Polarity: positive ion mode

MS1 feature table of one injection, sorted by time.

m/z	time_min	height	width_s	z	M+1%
742.131	2.67	9.9e3	2	2	53
495.092	2.67	8.4e3	2	3	55
495.259	2.67	8.2e3	2	-	-
741.880	2.67	6.1e3	2	2	140
601.494	2.67	4.8e3	2	-	-
495.423	2.67	4.4e3	3	-	-
360.931	2.67	4.1e3	2	2	42
362.243	2.67	3.9e3	2	-	-
601.696	2.67	3.7e3	2	-	-
386.870	2.67	3.6e3	3	-	-
594.509	2.67	6.6e3	3	-	-
706.224	2.67	5.0e3	3	-	-
728.042	2.67	4.7e3	2	3	77
571.301	2.67	3.9e3	3	-	-
727.876	2.67	3.4e3	3	3	117
667.092	2.68	8.2e3	2	2	49
666.845	2.68	5.8e3	3	2	118
706.082	2.68	5.2e3	3	-	-
706.370	2.68	4.7e3	3	-	-
571.099	2.68	3.8e3	2	-	-
368.697	2.68	3.7e3	2	-	-
699.356	2.68	1.9e4	2	-	-
699.104	2.68	1.3e4	2	2	106
699.855	2.68	7.8e3	2	-	-
687.320	2.68	6.1e3	2	2	66
585.141	2.68	5.7e3	2	-	-
701.762	2.68	5.6e3	3	-	-
584.975	2.68	5.3e3	2	3	70
701.966	2.68	4.9e3	2	-	-
336.192	2.68	3.8e3	3	-	-
702.165	2.68	3.6e3	3	-	-
624.325	2.68	3.5e3	3	-	-
450.248	2.69	6.7e3	3	2	50
377.143	2.69	4.2e3	3	-	-
708.846	2.69	3.5e3	2	2	72
543.615	2.69	2.3e4	2	3	76
272.186	2.69	2.2e4	2	1	14
215.125	2.69	9.4e3	3	-	-
450.501	2.69	6.6e3	3	-	-
450.253	2.69	6.5e3	3	2	55
417.451	2.69	5.6e3	2	-	-
417.703	2.69	5.3e3	2	-	-
257.979	2.69	5.1e3	3	-	-
556.264	2.69	4.2e3	2	3	82
328.157	2.69	4.1e3	2	2	40
617.361	2.70	1.5e4	2	-	-
147.091	2.70	1.2e4	3	1	13
246.170	2.70	1.6e4	2	-	-
830.199	2.70	7.4e3	3	1	22
629.897	2.70	4.9e3	2	-	-
830.000	2.70	4.5e3	2	1	66
541.285	2.70	4.2e3	2	2	77
948.962	2.71	2.2e4	2	-	-
766.359	2.71	1.8e4	2	1	16
787.369	2.71	1.1e4	2	2	52
830.395	2.71	9.3e3	3	-	-
793.184	2.71	8.1e3	2	-	-
630.098	2.71	7.7e3	2	-	-
830.595	2.71	7.6e3	3	-	-
787.118	2.71	6.4e3	2	2	140
792.983	2.71	5.8e3	2	1	42
630.302	2.71	5.3e3	2	-	-
638.973	2.71	5.3e3	3	-	-
991.226	2.71	4.1e3	2	2	75
763.766	2.71	3.9e3	2	-	-
393.758	2.71	3.8e3	2	2	47
630.500	2.71	3.4e3	3	-	-
766.561	2.71	2.1e4	2	1	8
766.761	2.71	1.7e4	3	-	-
947.962	2.71	1.4e4	2	-	-
766.964	2.71	1.1e4	3	-	-
957.949	2.71	9.9e3	2	1	13
793.381	2.71	9.5e3	2	-	-
830.601	2.71	8.4e3	2	-	-
766.163	2.71	7.3e3	2	1	72
957.695	2.71	7.2e3	2	2	100
793.582	2.71	6.7e3	3	-	-
774.149	2.71	5.3e3	2	-	-
763.366	2.71	5.1e3	2	-	-
830.795	2.71	5.1e3	2	-	-
774.348	2.71	4.8e3	2	-	-
330.200	2.71	4.4e3	2	-	-
763.567	2.71	4.4e3	3	-	-
638.804	2.71	4.3e3	2	3	96
759.969	2.71	4.2e3	3	-	-
493.787	2.71	4.1e3	2	2	62
958.443	2.71	4.1e3	3	-	-
793.783	2.71	4.1e3	3	-	-
763.164	2.71	4.0e3	2	-	-
953.954	2.71	3.7e3	2	2	61
504.585	2.71	3.7e3	4	3	75
506.627	2.71	3.6e3	2	3	81
915.445	2.71	3.6e3	2	-	-
688.344	2.71	3.5e3	2	-	-
954.201	2.71	3.5e3	3	-	-
755.365	2.72	4.5e3	3	-	-
773.949	2.72	3.5e3	3	-	-
749.373	2.72	1.6e4	2	-	-
749.123	2.72	1.0e4	2	2	120
749.874	2.72	6.9e3	2	-	-
583.702	2.72	4.0e3	2	-	-
486.585	2.72	3.9e3	1	-	-
640.326	2.73	5.1e3	3	2	64
516.307	2.73	4.3e3	2	2	49
755.574	2.73	3.3e3	3	-	-
622.797	2.73	6.5e3	2	2	64
517.260	2.73	3.7e3	3	2	58
491.931	2.74	8.3e3	3	3	81
257.975	2.74	5.0e3	3	-	-
487.975	2.74	4.5e3	2	-	-
737.388	2.74	3.3e3	3	2	79
478.489	2.75	2.4e4	3	-	-
478.239	2.75	2.3e4	2	1	11
637.312	2.75	9.7e3	2	3	104
478.993	2.75	5.7e3	3	-	-
400.584	2.75	5.5e3	3	3	72
506.270	2.75	5.1e3	4	2	69
413.882	2.75	4.9e3	2	3	57
487.722	2.75	4.7e3	2	2	51
437.236	2.75	3.1e4	2	1	15
538.782	2.75	2.5e4	2	-	-
538.531	2.75	2.0e4	2	2	79
415.253	2.75	8.2e3	2	-	-
539.286	2.75	7.9e3	2	-	-
431.027	2.75	7.7e3	2	-	-
239.969	2.75	7.2e3	3	-	-
717.703	2.75	4.9e3	2	3	94
506.521	2.75	3.5e3	2	-	-
432.279	2.76	3.3e4	2	1	16
300.199	2.76	2.3e4	2	2	33
431.229	2.76	8.0e3	2	-	-
431.429	2.76	5.5e3	2	-	-
360.236	2.76	6.6e3	3	-	-
263.138	2.76	5.2e3	3	-	-
343.538	2.76	3.6e3	3	3	73
343.130	2.77	7.8e3	2	-	-
397.227	2.78	1.8e4	2	2	36
215.092	2.78	4.9e3	31	-	-
248.223	2.79	2.0e4	2	1	15
294.862	2.79	4.1e3	2	3	41
441.788	2.79	9.4e3	3	2	55
272.933	2.79	8.4e3	28	-	-
882.565	2.79	5.9e3	3	1	44
442.926	2.79	5.0e3	3	-	-
272.936	2.80	8.6e3	4	-	-
245.138	2.80	4.9e3	3	-	-
278.187	2.80	3.7e3	2	-	-
555.363	2.80	5.4e3	2	1	30
257.979	2.80	4.8e3	4	-	-
245.135	2.80	4.6e3	2	-	-
501.289	2.80	3.4e3	3	1	31
409.200	2.81	1.3e4	2	3	65
613.289	2.81	5.0e3	2	2	66
462.254	2.81	3.6e3	2	-	-
184.002	2.81	1.4e4	128	-	-
443.265	2.81	9.1e3	3	3	67
169.045	2.81	4.6e3	64	-	-
118.122	2.82	5.7e3	29	-	-
123.040	2.82	1.3e4	131	-	-
578.304	2.82	3.4e3	1	-	-
273.095	2.83	5.3e3	3	-	-
236.070	2.83	3.3e3	3	-	-
476.305	2.84	2.9e4	2	1	17
481.261	2.84	2.1e4	2	1	20
459.276	2.84	4.3e3	2	-	-
498.943	2.84	4.0e3	2	3	58
230.212	2.86	5.0e3	2	-	-
147.035	2.86	3.8e3	81	-	-
433.943	2.87	1.2e4	3	2	53
434.194	2.87	1.2e4	2	-	-
578.253	2.87	9.8e3	2	3	79
594.614	2.87	9.8e3	2	3	94
847.899	2.87	7.1e3	2	2	90
469.503	2.87	1.3e4	3	2	56
625.662	2.87	5.2e3	3	3	108
892.852	2.87	3.7e3	3	-	-
523.933	2.88	3.1e4	2	3	96
469.750	2.88	1.4e4	2	-	-
393.955	2.88	8.6e3	2	-	-
892.417	2.88	7.2e3	3	-	-
402.687	2.88	6.2e3	2	2	46
892.556	2.88	6.2e3	3	-	-
402.940	2.88	6.1e3	3	-	-
892.272	2.88	5.6e3	3	-	-
474.910	2.88	5.2e3	2	-	-
416.228	2.88	5.1e3	4	1	22
785.391	2.88	4.8e3	3	2	83
520.804	2.89	7.0e3	3	2	60
536.581	2.89	5.0e3	2	3	78
892.843	2.89	4.1e3	3	-	-
892.713	2.89	4.7e3	3	-	-
502.513	2.90	4.2e3	3	-	-
502.262	2.90	3.4e3	3	2	68
681.380	2.90	6.7e3	2	2	77
445.258	2.91	4.9e3	2	-	-
445.005	2.91	4.4e3	2	2	53
520.332	2.91	2.1e4	2	1	22
525.286	2.91	1.5e4	2	1	23
257.975	2.91	4.7e3	4	-	-
118.122	2.92	5.3e3	4	-	-
239.966	2.92	7.6e3	27	-	-
506.506	2.94	3.8e3	2	-	-
506.758	2.94	3.5e3	2	-	-
400.242	2.95	2.3e4	2	3	74
599.851	2.95	1.3e4	2	2	68
610.845	2.95	1.0e4	2	2	65
441.267	2.95	5.4e3	3	-	-
621.837	2.95	5.0e3	3	2	67
126.989	2.95	4.6e3	29	-	-
514.802	2.95	9.5e3	3	2	66
448.214	2.95	7.8e3	3	3	74
412.885	2.95	4.0e3	3	3	72
257.979	2.97	4.5e3	8	-	-
564.359	2.97	1.7e4	2	1	23
569.312	2.97	9.6e3	2	-	-
218.974	2.97	4.1e3	19	-	-
956.883	2.98	6.2e3	3	-	-
956.743	2.98	6.1e3	3	-	-
956.449	2.98	4.3e3	4	-	-
957.163	2.98	3.7e3	3	-	-
459.983	2.99	9.4e3	2	-	-
468.716	2.99	7.5e3	3	2	52
549.247	2.99	4.3e3	2	2	55
624.624	2.99	4.1e3	2	3	95
837.273	2.99	4.0e3	3	-	-
611.969	3.00	1.7e4	2	3	115
468.964	3.00	5.3e3	2	2	29
183.184	3.00	5.0e3	2	-	-
437.251	3.00	3.6e3	3	-	-
783.358	3.01	5.6e3	2	-	-
273.955	3.02	9.3e3	53	-	-
231.908	3.02	8.6e3	22	-	-
100.112	3.02	5.9e3	2	-	-
229.143	3.02	4.6e3	5	-	-
212.070	3.02	3.4e3	2	-	-
783.855	3.03	1.3e4	3	2	82
535.556	3.03	5.9e3	3	3	88
863.451	3.03	3.4e3	2	-	-
608.385	3.03	1.0e4	2	1	23
652.026	3.03	4.2e3	3	3	105
613.340	3.04	5.1e3	2	-	-
257.975	3.04	4.6e3	9	-	-
168.024	3.04	4.0e3	109	-	-
457.009	3.05	4.4e3	2	2	50
457.259	3.05	4.0e3	3	-	-
515.419	3.07	2.6e4	2	1	30
540.043	3.07	5.5e3	3	2	33
551.697	3.07	4.9e3	2	-	-
539.792	3.07	4.6e3	2	2	82
551.896	3.07	4.2e3	3	-	-
491.731	3.08	1.4e4	2	2	60
481.234	3.08	7.0e3	2	-	-
340.806	3.08	4.3e3	2	3	48
556.989	3.09	9.3e3	3	3	89
652.411	3.09	5.5e3	2	1	32
257.979	3.10	4.7e3	8	-	-
698.112	3.10	3.6e3	2	-	-
442.757	3.11	6.5e3	2	2	52
443.013	3.11	6.3e3	3	-	-
243.206	3.11	1.4e4	3	-	-
726.338	3.12	1.7e4	2	2	78
497.213	3.12	6.0e3	3	3	64
470.761	3.12	1.6e4	2	2	52
422.550	3.13	4.1e3	2	3	55
585.842	3.13	3.5e3	3	2	71
513.811	3.13	3.3e3	2	2	60
655.885	3.13	3.9e3	2	2	92
273.166	3.14	1.4e4	4	1	13
713.687	3.15	1.1e4	2	3	122
713.421	3.15	7.5e3	2	-	-
357.215	3.15	4.3e3	2	-	-
545.255	3.15	4.2e3	2	2	33
717.578	3.15	3.9e3	2	-	-
889.985	3.15	3.9e3	3	-	-
229.139	3.15	1.3e4	6	-	-
260.185	3.16	9.2e3	2	-	-
217.107	3.16	8.0e3	3	-	-
460.252	3.16	5.1e3	2	-	-
173.082	3.16	3.7e3	3	-	-
358.711	3.17	6.5e3	3	2	45
90.526	3.17	4.2e3	69	-	-
433.558	3.17	3.3e3	2	3	92
569.272	3.18	3.6e3	3	3	80
612.881	3.19	6.7e3	2	2	67
574.312	3.20	3.7e3	2	-	-
188.068	3.21	4.3e3	4	-	-
271.114	3.22	5.7e3	2	-	-
218.974	3.22	3.7e3	19	-	-
431.707	3.24	7.9e3	2	2	46
791.670	3.24	4.5e3	3	-	-
791.421	3.24	4.1e3	3	-	-
560.975	3.24	3.6e3	3	3	99
645.595	3.25	6.1e3	3	2	45
633.336	3.25	4.4e3	2	-	-
957.428	3.25	6.5e3	3	-	-
472.023	3.25	5.7e3	2	-	-
645.346	3.25	4.8e3	2	2	100
339.047	3.26	1.8e4	2	1	18
450.040	3.26	1.2e4	2	1	18
215.049	3.26	1.1e4	2	-	-
956.999	3.26	8.8e3	3	-	-
957.282	3.26	8.1e3	3	-	-
957.139	3.26	8.0e3	3	-	-
956.854	3.26	6.7e3	2	-	-
472.018	3.26	6.0e3	3	-	-
957.573	3.26	4.8e3	3	-	-
956.714	3.26	4.1e3	3	1	73
622.351	3.26	3.8e3	2	2	69
411.004	3.26	3.6e3	3	-	-
259.203	3.27	1.9e4	3	1	13
984.154	3.27	4.9e3	3	-	-
983.723	3.28	1.1e4	3	-	-
983.579	3.28	8.0e3	3	-	-
553.531	3.28	5.1e3	3	2	88
406.047	3.28	3.6e3	3	-	-
983.866	3.28	1.0e4	3	-	-
984.010	3.28	7.3e3	3	-	-
983.434	3.28	6.4e3	3	1	28
553.781	3.28	6.3e3	3	2	41
149.044	3.28	3.7e3	2	-	-
126.989	3.29	4.1e3	18	-	-
256.168	3.29	3.5e3	2	-	-
203.063	3.30	9.2e3	4	-	-
631.337	3.30	4.4e3	2	-	-
299.108	3.30	1.6e4	3	-	-
239.966	3.30	7.4e3	14	-	-
406.653	3.31	9.6e3	2	2	39
299.112	3.31	1.5e4	3	-	-
285.131	3.32	1.9e4	2	1	13
247.086	3.32	8.1e3	3	-	-
664.745	3.32	5.4e3	4	-	-
939.736	3.33	1.7e4	4	3	112
830.594	3.33	1.4e4	4	-	-
779.523	3.33	1.3e4	4	-	-
779.704	3.33	1.1e4	4	-	-
830.760	3.33	8.1e3	5	-	-
952.523	3.33	7.7e3	4	-	-
996.513	3.33	7.0e3	2	-	-
849.764	3.33	6.7e3	3	-	-
712.294	3.33	6.1e3	3	-	-
708.392	3.33	4.2e3	4	-	-
767.168	3.33	3.4e3	2	-	-
846.270	3.33	2.4e4	4	-	-
939.849	3.33	2.2e4	4	-	-
651.132	3.33	2.1e4	4	-	-
769.612	3.33	1.5e4	2	-	-
940.183	3.33	1.3e4	4	-	-
712.152	3.33	1.1e4	3	-	-
939.624	3.33	9.4e3	3	3	215
651.288	3.33	9.4e3	4	-	-
906.099	3.33	7.5e3	2	-	-
996.409	3.33	7.5e3	3	-	-
952.632	3.33	7.4e3	4	-	-
849.866	3.33	6.7e3	2	-	-
952.410	3.33	6.0e3	4	3	99
830.928	3.33	5.4e3	4	-	-
944.290	3.33	5.2e3	3	-	-
952.857	3.33	5.0e3	4	-	-
944.067	3.33	4.8e3	4	-	-
848.262	3.33	4.7e3	2	-	-
771.238	3.33	4.3e3	3	-	-
659.984	3.33	4.3e3	3	-	-
850.063	3.33	4.3e3	3	-	-
906.283	3.33	4.2e3	2	-	-
604.549	3.33	4.1e3	3	-	-
861.270	3.33	3.5e3	2	-	-
651.445	3.33	3.5e3	4	-	-
651.057	3.34	2.2e4	3	-	-
766.935	3.34	1.0e4	5	-	-
767.092	3.34	5.6e3	3	-	-
651.361	3.34	5.5e3	3	-	-
906.198	3.34	5.5e3	3	-	-
769.792	3.34	5.5e3	2	-	-
779.884	3.34	5.0e3	3	-	-
944.179	3.34	4.6e3	5	-	-
604.622	3.34	3.5e3	3	-	-
779.616	3.34	1.2e4	5	-	-
846.573	3.34	5.5e3	2	-	-
659.828	3.35	5.6e3	4	-	-
240.150	3.35	1.7e4	2	1	18
536.280	3.36	1.6e4	2	2	59
738.142	3.36	4.9e3	2	-	-
738.389	3.36	3.7e3	3	-	-
906.185	3.36	4.3e3	2	-	-
703.592	3.36	3.7e3	3	-	-
594.296	3.37	3.7e3	3	2	93
594.545	3.37	5.2e3	3	-	-
998.619	3.38	5.4e3	2	-	-
664.611	3.38	5.0e3	3	-	-
942.405	3.38	4.3e3	5	1	49
566.564	3.38	3.5e3	2	-	-
830.668	3.39	5.4e3	4	-	-
755.241	3.39	3.4e3	3	-	-
922.504	3.39	3.4e3	4	-	-
998.629	3.39	6.8e3	4	-	-
830.356	3.39	5.7e3	4	-	-
819.692	3.39	3.6e3	2	2	56
881.282	3.40	5.9e3	3	-	-
755.060	3.40	4.7e3	3	-	-
991.313	3.41	1.3e4	4	-	-
